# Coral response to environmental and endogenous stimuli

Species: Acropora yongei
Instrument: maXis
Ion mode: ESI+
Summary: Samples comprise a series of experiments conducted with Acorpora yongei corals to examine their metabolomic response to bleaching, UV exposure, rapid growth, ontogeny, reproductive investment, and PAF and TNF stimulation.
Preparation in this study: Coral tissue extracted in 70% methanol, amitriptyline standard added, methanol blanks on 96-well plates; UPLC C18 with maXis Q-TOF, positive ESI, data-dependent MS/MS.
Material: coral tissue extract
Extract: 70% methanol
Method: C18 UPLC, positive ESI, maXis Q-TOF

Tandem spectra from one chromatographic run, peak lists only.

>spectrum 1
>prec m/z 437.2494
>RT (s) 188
|mass/charge|Relative|
|---|---|
|129.1028|81|
|226.0172|71|
|229.0733|100|
|273.9053|73|
|277.0400|84|
|323.9796|68|
|330.8468|71|
|331.2379|95|
|340.2229|76|
|415.6803|71|

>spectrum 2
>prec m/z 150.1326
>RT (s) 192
|mass/charge|Relative|
|---|---|
|94.0665|6|
|104.0504|7|
|106.0695|6|
|107.0707|5|
|120.0789|18|
|134.0954|31|
|134.9429|10|
|135.1028|100|
|136.1058|15|
|138.9517|5|

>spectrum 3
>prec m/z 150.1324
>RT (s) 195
|mass/charge|Relative|
|---|---|
|106.0635|6|
|109.0853|6|
|117.0559|5|
|118.0650|9|
|120.0786|39|
|121.9376|6|
|134.0955|34|
|135.1028|100|
|136.1066|24|
|148.1131|6|

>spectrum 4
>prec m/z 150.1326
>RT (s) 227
|mass/charge|Relative|
|---|---|
|52.9003|5|
|105.0609|6|
|106.0647|5|
|120.0813|17|
|124.0746|5|
|134.0956|62|
|134.9366|5|
|135.1037|100|
|136.1048|14|
|138.0827|5|

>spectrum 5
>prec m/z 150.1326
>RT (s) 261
|mass/charge|Relative|
|---|---|
|90.9732|4|
|91.0529|4|
|93.0655|4|
|107.0850|4|
|118.0707|4|
|120.0806|25|
|122.0916|5|
|134.0972|48|
|135.1046|100|
|136.1074|5|

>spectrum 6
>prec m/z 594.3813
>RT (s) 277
|mass/charge|Relative|
|---|---|
|104.1217|24|
|149.0624|23|
|380.8452|22|
|402.4342|20|
|407.2354|22|
|463.3185|22|
|469.3957|18|
|559.3574|20|
|576.3508|100|
|577.3544|69|

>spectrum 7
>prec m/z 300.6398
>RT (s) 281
|mass/charge|Relative|
|---|---|
|95.0864|23|
|107.0857|19|
|154.9928|18|
|197.1010|19|
|198.0465|17|
|199.0885|27|
|212.1181|19|
|221.1147|39|
|244.1326|100|
|253.1339|29|

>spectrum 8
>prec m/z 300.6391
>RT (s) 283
|mass/charge|Relative|
|---|---|
|107.0909|89|
|133.1072|95|
|134.9689|86|
|181.0650|97|
|199.0868|91|
|207.9416|89|
|221.9422|92|
|226.9512|91|
|235.1356|100|
|260.9106|91|

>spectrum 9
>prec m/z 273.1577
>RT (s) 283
|mass/charge|Relative|
|---|---|
|159.1204|60|
|163.0405|60|
|172.9997|71|
|175.1520|71|
|197.1099|93|
|222.1360|90|
|226.1154|100|
|231.1365|79|
|234.1307|64|
|244.1283|86|

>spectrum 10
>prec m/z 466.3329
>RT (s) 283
|mass/charge|Relative|
|---|---|
|158.0785|38|
|209.1337|33|
|225.1681|21|
|227.1448|40|
|228.1808|23|
|319.2434|39|
|337.2521|90|
|338.2548|23|
|412.2852|100|
|413.2849|26|

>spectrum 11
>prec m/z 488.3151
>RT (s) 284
|mass/charge|Relative|
|---|---|
|137.0974|30|
|241.0326|31|
|312.9092|30|
|343.2094|46|
|345.0923|29|
|347.4217|29|
|412.3587|30|
|413.2615|92|
|470.2899|100|
|471.3019|40|

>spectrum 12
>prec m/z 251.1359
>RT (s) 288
|mass/charge|Relative|
|---|---|
|97.9892|24|
|121.0283|100|
|144.0557|13|
|149.0582|52|
|162.9162|13|
|180.9581|21|
|198.9276|14|
|205.1181|18|
|212.8028|14|
|225.9871|13|

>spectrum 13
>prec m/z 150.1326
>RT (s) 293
|mass/charge|Relative|
|---|---|
|105.0700|4|
|106.0617|6|
|107.0733|6|
|118.0675|8|
|120.0788|23|
|121.0851|4|
|122.0965|5|
|134.0965|59|
|135.1032|100|
|136.1070|19|

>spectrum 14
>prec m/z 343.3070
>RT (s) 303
|mass/charge|Relative|
|---|---|
|141.0261|13|
|165.1602|22|
|188.1167|12|
|213.0902|14|
|224.8967|13|
|240.2291|100|
|241.2355|23|
|272.8881|14|
|289.8922|16|
|299.8987|13|

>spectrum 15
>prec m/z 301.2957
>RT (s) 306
|mass/charge|Relative|
|---|---|
|153.0222|13|
|162.9291|13|
|188.0570|12|
|212.9222|13|
|218.9348|14|
|240.2310|100|
|241.2317|15|
|245.1104|12|
|291.9126|14|
|295.1381|13|

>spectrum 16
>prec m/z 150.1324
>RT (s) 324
|mass/charge|Relative|
|---|---|
|90.9787|3|
|96.0767|3|
|107.0702|5|
|115.0571|3|
|118.0629|3|
|120.0800|19|
|134.0966|49|
|135.1038|100|
|136.1061|10|
|148.1144|4|

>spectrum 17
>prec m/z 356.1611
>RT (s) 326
|mass/charge|Relative|
|---|---|
|131.0004|33|
|147.0280|32|
|149.0092|39|
|156.0365|100|
|194.0971|72|
|200.0428|33|
|203.0235|44|
|228.0564|68|
|275.1229|61|
|293.0562|45|

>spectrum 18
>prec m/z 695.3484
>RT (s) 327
|mass/charge|Relative|
|---|---|
|225.1110|65|
|254.0798|73|
|278.2199|76|
|326.2216|79|
|370.8897|100|
|407.2061|68|
|411.0828|70|
|423.8383|67|
|537.2584|79|
|579.0743|71|

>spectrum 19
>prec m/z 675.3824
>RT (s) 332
|mass/charge|Relative|
|---|---|
|105.0680|29|
|121.0999|43|
|159.1115|23|
|161.1303|74|
|171.1166|38|
|175.1492|60|
|241.1964|86|
|259.2025|100|
|260.2059|36|
|351.2510|84|

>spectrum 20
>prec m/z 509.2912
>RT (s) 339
|mass/charge|Relative|
|---|---|
|153.0641|70|
|211.1314|79|
|307.1634|73|
|308.3680|74|
|319.1975|86|
|355.3692|67|
|363.2498|85|
|391.2623|79|
|424.1184|69|
|507.3399|100|

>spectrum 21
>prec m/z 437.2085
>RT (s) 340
|mass/charge|Relative|
|---|---|
|145.0680|40|
|159.0831|38|
|198.9132|37|
|199.0760|36|
|209.1261|41|
|231.1080|44|
|303.1205|100|
|304.1220|72|
|359.9003|54|
|374.1248|39|

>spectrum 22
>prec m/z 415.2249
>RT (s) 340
|mass/charge|Relative|
|---|---|
|104.0627|10|
|107.0842|14|
|117.0684|10|
|119.0853|100|
|120.0866|31|
|128.9839|9|
|135.0798|13|
|181.1109|10|
|251.2017|10|
|285.8239|9|

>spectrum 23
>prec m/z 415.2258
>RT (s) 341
|mass/charge|Relative|
|---|---|
|107.0881|17|
|119.0854|100|
|120.0852|31|
|137.0952|21|
|220.9324|17|
|223.0584|19|
|230.9442|21|
|255.1183|17|
|276.9004|21|
|331.8824|18|

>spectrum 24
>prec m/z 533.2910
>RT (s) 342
|mass/charge|Relative|
|---|---|
|177.0333|66|
|197.0758|59|
|203.0546|65|
|251.0972|71|
|291.1473|67|
|302.8977|60|
|319.1575|67|
|371.2185|100|
|374.1356|59|
|401.1527|63|

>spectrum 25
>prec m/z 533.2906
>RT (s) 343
|mass/charge|Relative|
|---|---|
|115.0795|76|
|137.0953|83|
|153.0885|80|
|356.8745|100|
|376.3681|82|
|413.3016|96|
|468.2229|78|
|473.2793|82|
|495.1971|91|
|531.2910|88|

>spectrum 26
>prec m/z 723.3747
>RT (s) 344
|mass/charge|Relative|
|---|---|
|226.9458|69|
|247.1242|68|
|253.1043|61|
|331.1367|54|
|353.2187|62|
|369.1985|58|
|375.1842|83|
|530.8027|100|
|535.2504|70|
|638.3033|60|

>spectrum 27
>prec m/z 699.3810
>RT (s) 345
|mass/charge|Relative|
|---|---|
|85.0296|76|
|121.1040|67|
|146.0597|87|
|151.1079|67|
|267.2050|76|
|286.2326|74|
|359.6737|82|
|379.0915|75|
|522.0854|80|
|531.1235|100|

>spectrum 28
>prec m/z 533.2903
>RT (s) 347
|mass/charge|Relative|
|---|---|
|149.0137|44|
|220.9387|42|
|266.1190|50|
|275.1210|100|
|314.1469|43|
|321.1344|45|
|371.2214|65|
|402.6855|46|
|423.4337|48|
|497.4276|42|

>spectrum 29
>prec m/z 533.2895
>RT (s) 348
|mass/charge|Relative|
|---|---|
|125.0187|77|
|173.1362|95|
|195.0974|74|
|214.0153|100|
|289.1679|74|
|349.2388|75|
|472.2886|75|
|484.7875|90|
|512.2371|77|
|531.2563|74|

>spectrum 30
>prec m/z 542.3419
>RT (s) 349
|mass/charge|Relative|
|---|---|
|104.1075|41|
|109.0961|10|
|124.9993|17|
|125.0654|13|
|184.0736|100|
|185.0759|12|
|190.0983|10|
|385.2071|12|
|395.2043|10|
|404.4965|10|

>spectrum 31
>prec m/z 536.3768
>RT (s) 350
|mass/charge|Relative|
|---|---|
|62.9073|26|
|104.1091|100|
|132.0975|28|
|147.1174|27|
|178.1065|31|
|183.1413|31|
|195.8820|27|
|391.8839|27|
|533.2751|40|
|534.2617|28|

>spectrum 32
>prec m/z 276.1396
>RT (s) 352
|mass/charge|Relative|
|---|---|
|98.9717|19|
|130.9998|100|
|133.1003|21|
|149.0134|16|
|152.9859|20|
|156.0360|50|
|170.9997|21|
|177.0056|19|
|191.0226|18|
|241.0296|21|

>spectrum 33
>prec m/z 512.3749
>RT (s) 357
|mass/charge|Relative|
|---|---|
|104.1063|100|
|105.1072|22|
|132.1000|38|
|133.1011|31|
|135.1169|21|
|295.8864|27|
|337.8730|22|
|346.9025|25|
|415.8538|24|
|510.3068|22|

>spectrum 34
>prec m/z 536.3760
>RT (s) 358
|mass/charge|Relative|
|---|---|
|69.9078|22|
|104.1059|100|
|105.1080|19|
|109.0628|19|
|132.1008|81|
|195.1057|17|
|307.1525|18|
|314.8774|17|
|365.1977|21|
|378.8837|19|

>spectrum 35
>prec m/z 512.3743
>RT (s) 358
|mass/charge|Relative|
|---|---|
|104.1061|100|
|121.0628|20|
|132.1006|49|
|219.1024|19|
|221.1161|22|
|253.1452|19|
|287.0970|19|
|334.9171|19|
|337.1754|20|
|450.3361|19|

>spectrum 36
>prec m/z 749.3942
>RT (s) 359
|mass/charge|Relative|
|---|---|
|349.9201|70|
|403.2931|64|
|421.2214|70|
|436.2080|63|
|463.2243|69|
|498.8094|100|
|597.8897|60|
|650.7731|83|
|714.1541|79|
|747.2752|61|

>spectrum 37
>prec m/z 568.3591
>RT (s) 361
|mass/charge|Relative|
|---|---|
|111.0821|8|
|181.0871|8|
|184.0739|100|
|185.0791|18|
|186.0756|10|
|224.1425|7|
|238.1072|7|
|524.3442|6|
|540.8693|7|
|565.3706|11|

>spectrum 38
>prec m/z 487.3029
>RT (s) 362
|mass/charge|Relative|
|---|---|
|141.9424|78|
|157.0164|71|
|185.0017|82|
|185.0450|73|
|195.0918|84|
|277.1360|77|
|300.1680|100|
|358.8475|87|
|370.8405|79|
|456.4808|81|

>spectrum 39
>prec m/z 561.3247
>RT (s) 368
|mass/charge|Relative|
|---|---|
|104.1072|94|
|132.1008|100|
|178.1101|47|
|181.0464|39|
|247.0456|35|
|250.0891|45|
|291.1576|35|
|318.8697|38|
|393.2203|44|
|451.2315|39|

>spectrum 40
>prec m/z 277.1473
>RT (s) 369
|mass/charge|Relative|
|---|---|
|112.9914|27|
|119.0159|26|
|131.0005|100|
|142.9969|32|
|147.0302|55|
|156.0353|33|
|159.0050|21|
|160.0028|22|
|187.1080|22|
|227.0202|25|

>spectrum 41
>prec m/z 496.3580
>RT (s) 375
|mass/charge|Relative|
|---|---|
|104.1074|54|
|181.0920|17|
|184.0721|100|
|185.0781|30|
|250.1868|17|
|258.1048|25|
|302.9083|17|
|313.2747|21|
|407.8615|16|
|449.3692|15|

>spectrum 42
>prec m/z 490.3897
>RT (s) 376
|mass/charge|Relative|
|---|---|
|62.9609|18|
|104.1075|100|
|123.0768|16|
|132.1000|36|
|178.1076|15|
|235.1308|23|
|291.1541|16|
|291.2288|16|
|361.0181|17|
|435.2431|16|

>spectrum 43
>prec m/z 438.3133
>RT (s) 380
|mass/charge|Relative|
|---|---|
|137.0569|14|
|155.0109|29|
|204.9254|13|
|266.2857|100|
|267.2863|40|
|279.2806|14|
|284.2933|32|
|333.1932|12|
|364.2677|13|
|365.2703|19|

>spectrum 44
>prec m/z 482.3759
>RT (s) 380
|mass/charge|Relative|
|---|---|
|104.1064|100|
|125.0011|16|
|141.1257|15|
|169.1192|17|
|184.0728|52|
|186.0746|20|
|214.9657|15|
|244.1237|15|
|404.8051|15|
|420.2007|14|

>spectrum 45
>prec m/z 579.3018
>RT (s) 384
|mass/charge|Relative|
|---|---|
|249.0070|7|
|341.0447|14|
|353.2661|100|
|354.2713|33|
|389.8857|6|
|391.2347|6|
|395.2665|7|
|473.9818|6|
|475.5255|8|
|490.3736|6|

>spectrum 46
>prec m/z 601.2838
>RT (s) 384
|mass/charge|Relative|
|---|---|
|244.9703|88|
|256.1308|96|
|294.0485|87|
|294.9980|76|
|313.2061|85|
|345.2118|82|
|423.2744|100|
|454.3918|96|
|462.8604|91|
|564.2682|94|

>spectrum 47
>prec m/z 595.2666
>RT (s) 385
|mass/charge|Relative|
|---|---|
|191.0987|48|
|264.9732|100|
|282.9765|48|
|284.9904|52|
|304.9108|50|
|358.0416|52|
|424.2331|50|
|438.1555|52|
|467.2096|48|
|536.1766|54|

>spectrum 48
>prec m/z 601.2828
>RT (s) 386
|mass/charge|Relative|
|---|---|
|95.0498|62|
|95.0866|73|
|252.9937|62|
|310.9174|61|
|343.0152|60|
|393.2568|100|
|445.2662|63|
|459.2538|62|
|569.2906|60|
|595.2310|60|

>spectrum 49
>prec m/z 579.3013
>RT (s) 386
|mass/charge|Relative|
|---|---|
|107.9704|9|
|115.0379|9|
|249.0030|24|
|288.8199|9|
|349.2008|16|
|353.2655|100|
|354.2717|22|
|355.2777|9|
|441.1852|9|
|463.8501|10|

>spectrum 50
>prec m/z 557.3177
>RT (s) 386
|mass/charge|Relative|
|---|---|
|97.0588|19|
|109.1004|32|
|111.1345|17|
|214.0768|18|
|239.2369|41|
|257.2477|62|
|282.8978|18|
|313.2727|100|
|332.2914|19|
|462.8691|17|

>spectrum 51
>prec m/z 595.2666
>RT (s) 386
|mass/charge|Relative|
|---|---|
|209.1177|59|
|264.9705|84|
|282.9764|100|
|323.2138|63|
|340.0765|66|
|341.0441|74|
|358.0266|62|
|446.1653|63|
|457.0217|68|
|486.8122|63|

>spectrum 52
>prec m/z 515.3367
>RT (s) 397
|mass/charge|Relative|
|---|---|
|132.1034|90|
|137.0556|95|
|237.1063|100|
|303.1263|92|
|356.9156|93|
|377.8287|90|
|392.8966|90|
|417.3002|95|
|455.2734|98|
|513.1196|93|

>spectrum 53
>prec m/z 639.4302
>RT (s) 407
|mass/charge|Relative|
|---|---|
|135.0039|100|
|158.9702|54|
|291.2397|57|
|293.1959|62|
|329.1875|76|
|364.0579|61|
|409.2661|64|
|413.9214|74|
|489.2282|71|
|554.1665|55|

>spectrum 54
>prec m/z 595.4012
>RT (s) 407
|mass/charge|Relative|
|---|---|
|207.0993|100|
|361.1134|81|
|364.8444|83|
|371.3741|75|
|381.2958|68|
|393.1935|68|
|413.1201|72|
|454.7947|90|
|479.3564|75|
|592.4227|81|

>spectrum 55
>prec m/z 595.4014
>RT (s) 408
|mass/charge|Relative|
|---|---|
|208.1402|89|
|209.0687|84|
|221.1193|100|
|291.2261|98|
|293.1345|98|
|309.2071|88|
|311.1770|92|
|321.2451|92|
|415.3114|97|
|482.9623|92|

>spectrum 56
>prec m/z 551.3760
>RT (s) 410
|mass/charge|Relative|
|---|---|
|133.9652|88|
|140.9577|100|
|177.1606|83|
|182.0924|85|
|284.9227|95|
|366.1795|95|
|374.8408|94|
|387.3349|92|
|438.0090|91|
|534.3984|82|

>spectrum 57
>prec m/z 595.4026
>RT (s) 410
|mass/charge|Relative|
|---|---|
|208.9447|66|
|289.0257|51|
|319.2219|66|
|348.9189|54|
|352.1942|52|
|364.1866|57|
|379.2501|54|
|392.8221|56|
|438.2173|55|
|593.3136|100|

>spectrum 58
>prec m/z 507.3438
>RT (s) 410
|mass/charge|Relative|
|---|---|
|153.1180|94|
|156.0751|91|
|220.9451|100|
|231.1109|100|
|307.1838|92|
|334.0726|92|
|349.1643|88|
|371.1596|97|
|391.2459|95|
|419.3522|92|

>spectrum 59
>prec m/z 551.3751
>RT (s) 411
|mass/charge|Relative|
|---|---|
|181.1160|86|
|236.8981|100|
|262.9207|88|
|270.3167|88|
|291.1237|88|
|293.1613|95|
|319.2252|93|
|475.1383|95|
|531.2742|100|
|549.5389|91|

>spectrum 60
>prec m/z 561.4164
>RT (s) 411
|mass/charge|Relative|
|---|---|
|107.0848|74|
|135.0060|58|
|169.0853|59|
|242.1310|100|
|334.2034|73|
|351.1639|68|
|371.1776|64|
|382.8201|75|
|403.8120|59|
|446.8245|70|

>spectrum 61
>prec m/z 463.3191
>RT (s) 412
|mass/charge|Relative|
|---|---|
|211.9819|97|
|233.1241|75|
|248.1698|100|
|280.8755|77|
|294.8744|84|
|294.9496|84|
|308.8847|78|
|336.2330|71|
|343.1692|72|
|393.1927|83|

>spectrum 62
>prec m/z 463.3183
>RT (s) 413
|mass/charge|Relative|
|---|---|
|107.9651|86|
|156.0775|88|
|165.0902|86|
|171.0630|88|
|186.0821|100|
|247.1363|93|
|306.1834|75|
|321.1697|77|
|445.1896|79|
|461.3139|93|

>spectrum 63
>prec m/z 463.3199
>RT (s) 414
|mass/charge|Relative|
|---|---|
|123.0416|82|
|155.0127|77|
|263.1565|73|
|291.1884|79|
|319.0903|90|
|330.9009|77|
|375.3149|74|
|405.2949|100|
|461.2911|78|
|461.3185|82|

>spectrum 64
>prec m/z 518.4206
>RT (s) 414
|mass/charge|Relative|
|---|---|
|104.1061|100|
|105.1097|17|
|132.1015|19|
|157.0887|13|
|253.1313|15|
|275.1186|15|
|277.1790|15|
|374.1745|15|
|375.1877|14|
|388.9778|14|

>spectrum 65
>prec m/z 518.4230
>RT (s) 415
|mass/charge|Relative|
|---|---|
|104.1066|100|
|132.1013|26|
|179.1100|17|
|266.8921|18|
|407.2911|18|
|418.8388|17|
|442.4938|17|
|449.1922|18|
|458.2981|18|
|516.8280|22|

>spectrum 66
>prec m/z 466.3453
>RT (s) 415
|mass/charge|Relative|
|---|---|
|125.0899|11|
|135.0107|12|
|155.0098|16|
|294.3136|100|
|295.3206|44|
|312.3229|29|
|392.2773|15|
|392.3120|10|
|393.2892|12|
|418.3380|10|

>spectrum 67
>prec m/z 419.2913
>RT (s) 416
|mass/charge|Relative|
|---|---|
|207.1048|72|
|250.1397|80|
|277.1425|71|
|289.9095|79|
|309.2068|78|
|312.8993|74|
|329.7796|71|
|351.0224|72|
|363.2263|100|
|417.2885|99|

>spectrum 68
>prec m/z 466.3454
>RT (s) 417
|mass/charge|Relative|
|---|---|
|173.0261|18|
|252.1929|18|
|294.3154|100|
|295.3228|17|
|312.3185|50|
|313.3359|21|
|335.2303|16|
|338.1774|17|
|405.2974|24|
|463.2943|22|

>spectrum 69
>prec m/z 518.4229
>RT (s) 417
|mass/charge|Relative|
|---|---|
|112.1163|60|
|123.0438|60|
|132.0982|100|
|134.1472|57|
|289.1746|62|
|315.1599|58|
|327.1501|65|
|370.1164|66|
|377.1988|58|
|382.1819|75|

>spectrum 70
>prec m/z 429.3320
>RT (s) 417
|mass/charge|Relative|
|---|---|
|139.0010|40|
|147.0788|44|
|167.1063|50|
|169.0491|50|
|185.0720|41|
|220.8941|40|
|304.9172|41|
|311.2989|100|
|370.8446|43|
|375.2917|44|

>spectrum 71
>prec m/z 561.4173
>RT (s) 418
|mass/charge|Relative|
|---|---|
|151.0515|97|
|293.1035|100|
|303.2133|73|
|307.1140|75|
|333.1565|95|
|335.1283|75|
|436.8893|84|
|446.9047|84|
|473.3226|75|
|507.3479|76|

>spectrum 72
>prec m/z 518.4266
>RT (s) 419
|mass/charge|Relative|
|---|---|
|158.9700|75|
|209.1029|68|
|268.9606|66|
|304.2295|82|
|311.1099|66|
|363.2870|86|
|424.4907|100|
|456.2766|63|
|459.2828|68|
|476.2628|83|

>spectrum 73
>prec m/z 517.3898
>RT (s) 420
|mass/charge|Relative|
|---|---|
|104.1074|100|
|107.9675|72|
|137.0558|56|
|140.0708|50|
|274.8350|59|
|319.2257|80|
|398.2291|52|
|459.3131|64|
|480.2413|57|
|515.2958|51|

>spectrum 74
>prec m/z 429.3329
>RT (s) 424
|mass/charge|Relative|
|---|---|
|121.0671|100|
|197.8757|73|
|223.0229|73|
|301.8770|60|
|317.1875|70|
|322.0977|57|
|335.1865|71|
|349.2752|60|
|369.8253|63|
|427.3327|63|

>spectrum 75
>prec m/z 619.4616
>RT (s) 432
|mass/charge|Relative|
|---|---|
|107.9679|100|
|220.9409|78|
|249.1767|84|
|262.9201|72|
|267.1158|84|
|321.1654|80|
|361.3124|74|
|431.3152|91|
|477.8742|86|
|560.2451|86|

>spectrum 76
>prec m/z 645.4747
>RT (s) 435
|mass/charge|Relative|
|---|---|
|104.0889|46|
|104.1074|100|
|132.1026|74|
|171.0966|35|
|288.9203|32|
|387.9691|35|
|491.3861|36|
|563.7607|34|
|627.4771|36|
|641.3875|32|

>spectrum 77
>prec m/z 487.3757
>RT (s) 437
|mass/charge|Relative|
|---|---|
|107.9683|49|
|137.1024|92|
|223.0856|50|
|299.1518|61|
|319.0692|52|
|365.1446|52|
|367.2027|100|
|368.1971|49|
|428.8692|57|
|454.2472|50|

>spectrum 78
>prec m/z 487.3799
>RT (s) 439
|mass/charge|Relative|
|---|---|
|162.9414|47|
|165.0875|38|
|288.8764|47|
|353.1542|47|
|359.1523|40|
|365.8477|38|
|367.1889|100|
|389.3031|36|
|426.8388|47|
|468.3860|35|

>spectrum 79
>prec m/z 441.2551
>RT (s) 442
|mass/charge|Relative|
|---|---|
|90.9750|97|
|107.9661|100|
|129.0562|78|
|158.9625|98|
|181.0892|88|
|257.8885|88|
|303.1649|98|
|351.2129|72|
|421.2127|78|
|439.2137|73|

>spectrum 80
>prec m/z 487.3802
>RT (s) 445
|mass/charge|Relative|
|---|---|
|142.9878|77|
|169.0209|83|
|197.0874|78|
|308.8678|74|
|311.2543|78|
|344.3322|77|
|347.8532|83|
|359.1458|80|
|387.8605|78|
|445.3248|100|

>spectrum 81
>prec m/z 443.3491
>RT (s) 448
|mass/charge|Relative|
|---|---|
|109.0629|87|
|137.1304|75|
|141.0169|72|
|171.1153|100|
|263.9321|73|
|293.0219|86|
|318.1456|77|
|361.2418|92|
|375.2072|78|
|412.0285|69|

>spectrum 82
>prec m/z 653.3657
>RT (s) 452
|mass/charge|Relative|
|---|---|
|348.2055|35|
|380.8603|35|
|559.2626|33|
|561.2863|33|
|575.3102|100|
|576.3152|42|
|593.3081|40|
|594.3259|37|
|635.3381|74|
|637.3475|32|

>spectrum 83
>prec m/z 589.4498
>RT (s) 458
|mass/charge|Relative|
|---|---|
|179.0710|85|
|263.1672|68|
|315.1788|73|
|333.2754|100|
|361.1560|84|
|366.9430|71|
|375.2469|89|
|379.7362|83|
|517.3414|65|
|587.3924|64|

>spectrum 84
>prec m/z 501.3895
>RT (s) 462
|mass/charge|Relative|
|---|---|
|107.9685|94|
|135.0018|86|
|158.9604|79|
|174.1331|95|
|226.9581|100|
|228.9171|84|
|296.9122|78|
|322.8742|95|
|356.8717|81|
|386.8465|87|

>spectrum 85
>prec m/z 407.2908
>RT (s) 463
|mass/charge|Relative|
|---|---|
|104.1055|22|
|116.0618|16|
|127.1104|17|
|167.1066|16|
|169.0450|24|
|249.1936|16|
|261.1591|15|
|295.1548|100|
|296.1598|30|
|312.9174|16|

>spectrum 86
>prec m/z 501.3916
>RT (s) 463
|mass/charge|Relative|
|---|---|
|115.0733|88|
|139.0318|93|
|158.9603|84|
|181.0870|96|
|326.1041|80|
|329.1336|77|
|354.3008|77|
|380.8571|100|
|417.3055|84|
|499.3342|86|

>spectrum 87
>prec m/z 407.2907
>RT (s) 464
|mass/charge|Relative|
|---|---|
|123.0770|20|
|242.0695|18|
|242.9171|25|
|263.1776|24|
|281.1764|30|
|295.1518|100|
|296.1577|22|
|305.2165|19|
|322.0375|19|
|405.3058|22|

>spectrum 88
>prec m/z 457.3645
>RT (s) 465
|mass/charge|Relative|
|---|---|
|109.0983|29|
|111.0422|26|
|177.0125|23|
|236.9199|44|
|240.1165|26|
|276.8712|25|
|295.1958|100|
|313.2097|61|
|314.2298|26|
|331.2052|35|

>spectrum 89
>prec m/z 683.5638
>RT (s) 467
|mass/charge|Relative|
|---|---|
|282.8974|13|
|285.0841|12|
|288.9108|12|
|349.2314|10|
|350.2065|11|
|353.2646|100|
|354.2661|18|
|355.2782|11|
|363.9589|11|
|400.2251|12|

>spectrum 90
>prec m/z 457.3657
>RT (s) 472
|mass/charge|Relative|
|---|---|
|188.1438|76|
|205.0873|75|
|209.0825|94|
|228.0078|100|
|285.1373|74|
|334.3523|90|
|351.1785|78|
|370.2614|90|
|403.2920|96|
|435.2222|94|

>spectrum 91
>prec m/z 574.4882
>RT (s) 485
|mass/charge|Relative|
|---|---|
|104.1073|100|
|107.9643|48|
|139.0788|75|
|262.9407|53|
|265.1917|53|
|308.9065|59|
|433.8505|55|
|457.2771|54|
|555.3594|52|
|571.3058|68|

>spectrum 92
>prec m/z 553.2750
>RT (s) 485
|mass/charge|Relative|
|---|---|
|133.0822|44|
|195.1030|62|
|262.9239|100|
|278.8948|47|
|279.1873|44|
|295.1516|59|
|353.1325|45|
|363.1620|48|
|380.8255|46|
|403.3207|42|

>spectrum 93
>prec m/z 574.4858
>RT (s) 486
|mass/charge|Relative|
|---|---|
|104.1071|100|
|135.0015|81|
|167.0060|91|
|226.9576|79|
|287.9712|72|
|366.8617|72|
|414.2775|79|
|421.1230|81|
|429.2689|87|
|445.2530|81|

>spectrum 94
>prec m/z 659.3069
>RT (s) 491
|mass/charge|Relative|
|---|---|
|173.0216|85|
|319.8956|86|
|386.2132|88|
|392.8593|98|
|473.3463|74|
|492.8415|67|
|498.8997|70|
|567.0861|89|
|657.4581|68|
|657.6929|100|

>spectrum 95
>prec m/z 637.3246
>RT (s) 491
|mass/charge|Relative|
|---|---|
|158.9616|21|
|220.9335|17|
|226.9514|46|
|393.0898|21|
|469.1187|22|
|525.1874|27|
|526.1905|22|
|581.2426|100|
|582.2439|45|
|634.4746|18|

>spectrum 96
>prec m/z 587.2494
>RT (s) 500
|mass/charge|Relative|
|---|---|
|111.0043|51|
|301.2091|38|
|401.7991|40|
|405.8424|45|
|413.2491|36|
|483.2067|88|
|511.2121|100|
|527.1943|53|
|529.2122|39|
|543.2358|67|

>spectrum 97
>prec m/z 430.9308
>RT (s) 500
|mass/charge|Relative|
|---|---|
|158.9653|48|
|181.0867|23|
|213.0178|21|
|226.9526|100|
|227.9600|17|
|262.9144|17|
|278.9279|26|
|331.2268|39|
|369.2096|17|
|428.3378|16|

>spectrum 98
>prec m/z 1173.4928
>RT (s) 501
|mass/charge|Relative|
|---|---|
|586.8592|8|
|587.1099|9|
|587.2270|100|
|587.3378|10|
|588.2333|87|
|589.2371|20|
|589.2994|12|
|702.8375|8|
|1042.3563|8|
|1059.6213|12|

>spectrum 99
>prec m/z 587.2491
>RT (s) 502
|mass/charge|Relative|
|---|---|
|175.9523|47|
|243.9403|43|
|347.2744|34|
|484.2169|37|
|512.2241|36|
|527.2076|47|
|543.2445|100|
|544.2330|64|
|560.1249|35|
|572.6953|44|

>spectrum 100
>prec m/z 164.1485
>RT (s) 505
|mass/charge|Relative|
|---|---|
|94.0625|22|
|100.9994|15|
|120.0800|23|
|132.0965|20|
|134.0964|100|
|135.1050|68|
|136.1004|18|
|149.1215|17|

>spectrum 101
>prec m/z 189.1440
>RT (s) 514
|mass/charge|Relative|
|---|---|
|108.9053|12|
|126.9670|13|
|133.0780|14|
|134.0985|100|
|145.0924|19|
|149.1187|11|
|150.1289|15|
|160.0917|14|
|160.1093|14|
|173.1053|11|

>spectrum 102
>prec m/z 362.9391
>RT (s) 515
|mass/charge|Relative|
|---|---|
|123.0791|40|
|158.9629|100|
|226.9484|57|
|228.0291|43|
|255.2361|56|
|301.8943|38|
|360.1944|36|
|360.3493|43|
|361.1658|53|
|361.2405|82|

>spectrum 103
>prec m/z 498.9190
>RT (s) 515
|mass/charge|Relative|
|---|---|
|93.0712|22|
|158.9647|20|
|182.0440|25|
|226.9480|100|
|295.1171|22|
|315.1690|27|
|330.9189|23|
|341.1815|32|
|361.1534|23|
|460.2258|23|

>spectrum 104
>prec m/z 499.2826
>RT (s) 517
|mass/charge|Relative|
|---|---|
|175.1504|19|
|226.9512|100|
|227.9569|18|
|228.0471|21|
|249.1585|16|
|316.1718|16|
|342.1834|16|
|359.1918|17|
|362.9304|30|
|457.1185|18|

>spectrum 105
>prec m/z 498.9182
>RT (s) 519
|mass/charge|Relative|
|---|---|
|64.0043|12|
|123.0371|13|
|158.9619|23|
|226.9494|100|
|247.9127|11|
|294.9414|24|
|385.2302|13|
|429.2436|12|
|429.8788|13|
|497.2404|12|

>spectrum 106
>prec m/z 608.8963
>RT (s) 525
|mass/charge|Relative|
|---|---|
|132.1015|12|
|195.1338|13|
|200.9510|100|
|214.0127|15|
|218.1493|13|
|219.1292|15|
|226.9519|15|
|360.8678|12|
|465.2398|12|
|488.4276|12|

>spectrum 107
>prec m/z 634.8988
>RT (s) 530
|mass/charge|Relative|
|---|---|
|124.0528|15|
|158.9634|15|
|196.1667|12|
|226.9513|100|
|227.9545|21|
|293.1689|15|
|309.1690|17|
|362.9281|19|
|392.1882|14|
|430.8380|14|

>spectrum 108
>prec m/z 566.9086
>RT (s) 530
|mass/charge|Relative|
|---|---|
|135.0480|13|
|158.9648|23|
|179.0814|15|
|179.1107|12|
|223.0949|15|
|226.9526|100|
|251.0665|12|
|353.9264|16|
|501.2664|13|
|532.3543|15|

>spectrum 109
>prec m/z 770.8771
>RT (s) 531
|mass/charge|Relative|
|---|---|
|158.9604|16|
|226.9508|100|
|227.9536|14|
|278.2111|14|
|294.9408|12|
|413.2627|16|
|420.9073|21|
|430.9074|34|
|498.8975|12|
|544.8432|19|

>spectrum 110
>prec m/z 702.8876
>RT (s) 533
|mass/charge|Relative|
|---|---|
|158.9597|18|
|200.9445|18|
|226.9520|100|
|280.8920|18|
|294.9337|20|
|348.9035|21|
|362.9271|75|
|390.8557|20|
|393.9347|18|
|402.2296|17|

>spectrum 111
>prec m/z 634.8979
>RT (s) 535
|mass/charge|Relative|
|---|---|
|129.9892|14|
|217.1005|14|
|226.8762|15|
|226.9525|100|
|227.9605|15|
|262.8527|18|
|277.1786|16|
|298.9240|16|
|360.1638|14|
|383.2404|15|

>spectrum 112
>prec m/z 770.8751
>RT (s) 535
|mass/charge|Relative|
|---|---|
|129.9892|18|
|158.9723|15|
|161.0139|21|
|226.9507|100|
|294.9326|18|
|362.9275|30|
|430.9185|22|
|590.8091|26|
|644.8600|14|
|681.4025|20|

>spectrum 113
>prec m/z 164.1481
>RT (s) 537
|mass/charge|Relative|
|---|---|
|97.9373|13|
|119.0699|15|
|120.0806|20|
|121.0850|11|
|134.0950|65|
|135.1035|100|
|147.0912|13|
|148.1116|42|
|149.1198|22|
|150.1263|15|

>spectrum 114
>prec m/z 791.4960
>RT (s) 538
|mass/charge|Relative|
|---|---|
|158.9604|52|
|200.9509|53|
|294.9402|54|
|315.9420|59|
|420.9523|55|
|499.1212|74|
|517.2820|100|
|518.2714|62|
|767.3702|68|
|787.5633|61|

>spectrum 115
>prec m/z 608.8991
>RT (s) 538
|mass/charge|Relative|
|---|---|
|164.1484|20|
|170.9854|21|
|200.9506|88|
|226.9541|25|
|232.1322|27|
|270.9888|22|
|336.9299|100|
|337.1250|20|
|339.3321|21|
|607.2835|31|

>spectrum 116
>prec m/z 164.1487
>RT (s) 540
|mass/charge|Relative|
|---|---|
|94.0664|12|
|106.0637|13|
|120.0792|26|
|121.0956|10|
|133.0843|15|
|134.0963|100|
|135.1031|77|
|136.0997|15|
|148.1087|40|
|149.1175|20|

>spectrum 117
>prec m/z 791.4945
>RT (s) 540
|mass/charge|Relative|
|---|---|
|132.9833|52|
|148.9795|60|
|226.9513|100|
|250.1143|55|
|337.1349|60|
|380.9221|62|
|389.2445|61|
|430.9194|59|
|448.9051|63|
|756.9780|66|

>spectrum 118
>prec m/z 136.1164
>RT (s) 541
|mass/charge|Relative|
|---|---|
|94.0625|5|
|95.0728|5|
|103.0559|4|
|105.0639|4|
|106.0639|8|
|107.0678|4|
|120.0799|23|
|120.1011|5|
|121.0882|100|
|122.0886|16|
